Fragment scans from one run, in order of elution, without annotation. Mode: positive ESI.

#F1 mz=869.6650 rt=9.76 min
141.1616:3 203.1235:3 207.1709:3 227.2009:4 233.1776:3 251.1770:3 255.2342:12 256.2361:7 269.2409:3 283.2647:8 284.2696:7 285.2689:3 309.2791:8 310.2823:3 311.2957:13 312.2980:11 317.1646:2 613.4175:3 615.4221:3 616.4098:3 865.6281:4 865.7144:3 866.6140:4 867.1166:3 867.2301:3 867.6234:6 867.6871:3 869.6677:100

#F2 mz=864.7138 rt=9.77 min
147.1187:4 175.1341:4 227.2010:8 228.2021:5 255.2324:100 256.2372:17 257.2486:4 269.2490:5 283.2629:55 284.2678:15 309.2806:14 310.2855:5 311.2958:95 312.2991:17 313.3002:3 339.3303:7 521.3849:3 581.3835:3 583.4170:3 611.3873:3 647.5493:4 797.5737:3 860.6116:4 861.2599:3 861.6274:5 862.5535:4 862.6385:4 864.7036:13

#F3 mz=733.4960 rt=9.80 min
89.0592:2 95.0874:3 121.1059:2 133.0857:4 177.1131:4 221.1371:2 255.2329:6 256.2345:3 267.2726:3 283.2634:5 309.2787:16 310.2814:6 311.2958:100 312.2981:25 313.3037:6 333.1906:3 377.2205:4 393.2227:4 399.2394:2 415.9590:2 421.2406:3 485.3077:2 499.3222:2 513.3345:2 527.3524:2 730.5371:5 730.9694:2 731.5449:9

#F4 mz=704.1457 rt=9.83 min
95.0859:2 133.0941:2 147.1172:2 161.1330:3 177.1130:4 227.1980:3 281.2454:4 297.1687:2 307.2626:5 309.2805:26 310.2848:7 311.2957:100 312.3005:17 313.3003:2 333.1893:5 361.2389:3 362.2368:2 377.2172:9 389.2287:4 390.2300:3 391.2469:11 421.2440:5 701.5341:6 702.5297:4

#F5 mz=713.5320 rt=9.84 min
95.0848:3 195.9759:3 221.1381:4 283.2684:3 309.2805:43 310.2817:11 311.2550:5 311.2944:61 312.2996:17 313.3050:6 319.2303:3 333.1398:3 373.2356:4 377.2151:3 385.1942:3 401.2307:100 402.2363:30 403.2386:6 427.2574:3 429.2611:8 429.2921:3 431.2757:6 691.1243:6 710.5553:6 711.2842:3 711.5237:4 711.5383:10 713.5310:54

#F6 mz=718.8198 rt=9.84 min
83.0863:3 93.0694:4 97.1006:3 121.1039:3 133.0851:6 177.1151:5 281.2475:4 309.2800:33 310.2837:8 311.2949:100 312.2981:24 313.3017:7 331.1769:3 333.1902:6 339.3264:4 375.2067:4 377.2142:8 393.2056:4 401.2297:4 402.2382:4 403.2404:3 421.2419:4 437.2474:3 513.3407:4 715.5430:9 716.0088:4 716.4198:3 716.5493:6

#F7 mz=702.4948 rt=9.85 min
89.0650:5 90.9775:4 109.1022:5 133.0869:9 281.2432:3 307.2642:6 309.2790:33 310.2802:9 311.2954:100 311.3584:3 312.2985:32 313.3022:8 353.3034:3 361.1898:4 361.2339:6 377.2154:4 389.2259:6 390.2407:6 391.2456:8 403.2439:4 409.2325:3 409.2607:3 421.2417:4 509.2908:3 699.5476:6

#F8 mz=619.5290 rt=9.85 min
97.0672:4 105.0743:4 157.1308:4 193.1925:4 197.1318:4 209.0750:6 209.1163:7 211.0922:4 221.9821:4 225.1204:4 267.1635:4 291.9261:4 336.2365:3 361.2723:4 386.0558:4 393.9742:5 434.2793:4 475.9864:4 499.3906:4 515.8257:4 540.0046:10 558.0110:4 559.4286:4 573.3557:5 617.3914:3 617.4089:5 617.4517:7 619.5270:100

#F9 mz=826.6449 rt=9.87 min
107.0860:3 166.0933:3 177.1106:3 200.0643:4 227.2022:5 241.2173:5 255.2311:10 256.2374:5 269.2458:5 283.2630:3 291.2661:3 309.2782:22 310.2864:6 311.2987:8 312.2990:6 377.1974:3 485.2831:5 486.3025:4 515.3344:6 570.3525:4 596.3863:3 713.4696:3 773.1810:3 823.1953:4 823.5718:5 823.6887:4 824.6606:5 826.6448:100

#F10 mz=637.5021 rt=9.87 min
119.0851:1 123.0731:1 127.0752:1 153.1190:1 164.1153:1 173.2104:1 186.0980:1 200.2193:1 211.1107:1 213.1638:1 229.2082:1 255.2319:1 282.2568:1 283.2631:2 284.2711:1 285.2702:1 299.1624:2 301.1296:1 309.2808:2 310.2875:1 312.3014:1 350.2444:1 463.3001:1 613.3219:1 617.3925:1 635.5097:1 635.8564:1 637.5021:100

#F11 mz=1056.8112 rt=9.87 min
89.0594:4 119.0547:2 133.0865:2 227.2011:100 228.2053:14 255.2318:31 256.2353:3 257.2439:3 271.2291:5 283.2656:19 284.2662:8 299.2595:3 309.2796:13 311.2952:84 312.3003:26 313.2970:4 315.2485:6 355.3225:3 360.2761:2 387.3106:3 443.3769:4 657.3977:3 1025.1854:3 1053.7374:2 1054.1814:3 1054.6882:3 1054.7838:2 1056.8101:36

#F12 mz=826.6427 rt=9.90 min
95.0527:9 121.0986:9 205.0855:10 233.1745:9 277.1796:9 288.1779:9 309.2804:33 310.2783:8 311.2943:13 312.2982:9 313.2964:11 485.2934:17 501.2783:9 533.0122:8 556.2386:8 621.4161:9 708.4722:8 733.4637:8 741.4836:8 782.0040:9 823.0644:10 823.5329:12 823.5981:9 823.8137:9 824.5507:15 824.6150:10 824.8925:9 826.6453:100

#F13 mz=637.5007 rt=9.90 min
87.0452:1 97.0650:1 105.0635:1 112.0868:1 114.1370:1 143.1107:1 157.1245:1 163.0047:1 179.0988:1 193.1201:1 233.1684:1 241.1046:1 246.1525:1 255.2494:1 283.2650:1 284.2755:1 299.1593:2 305.8300:1 309.1334:1 309.2767:3 315.1638:1 317.8792:1 333.1428:1 408.1930:1 634.4103:1 635.3636:1 635.5197:2 637.5010:100

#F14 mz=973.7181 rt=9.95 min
135.1000:3 191.1053:3 226.9536:3 227.1990:5 228.2056:2 255.2344:5 256.2340:5 283.2649:10 284.2654:6 309.2802:9 310.2848:2 311.2933:10 312.3016:5 349.1977:3 362.9294:3 420.8878:2 422.2371:3 430.9154:6 489.4016:2 498.9016:3 499.3107:3 812.8536:2 871.8678:2 904.7661:3 969.7825:7 971.6489:4 971.7110:5 973.7163:100

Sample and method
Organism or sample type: Homo sapiens
Mass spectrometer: maXis
Preparation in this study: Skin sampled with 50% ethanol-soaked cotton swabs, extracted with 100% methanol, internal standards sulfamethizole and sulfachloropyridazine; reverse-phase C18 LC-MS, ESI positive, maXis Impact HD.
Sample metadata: side: Left; method: reverse phase C18, ESI positive, maXis Impact HD; treatment: immunosuppressant therapy after organ transplant; extract: methanol 100%; time: lab visit; clinical group: transplant recipients, chronic illness; material: face skin swab
Study: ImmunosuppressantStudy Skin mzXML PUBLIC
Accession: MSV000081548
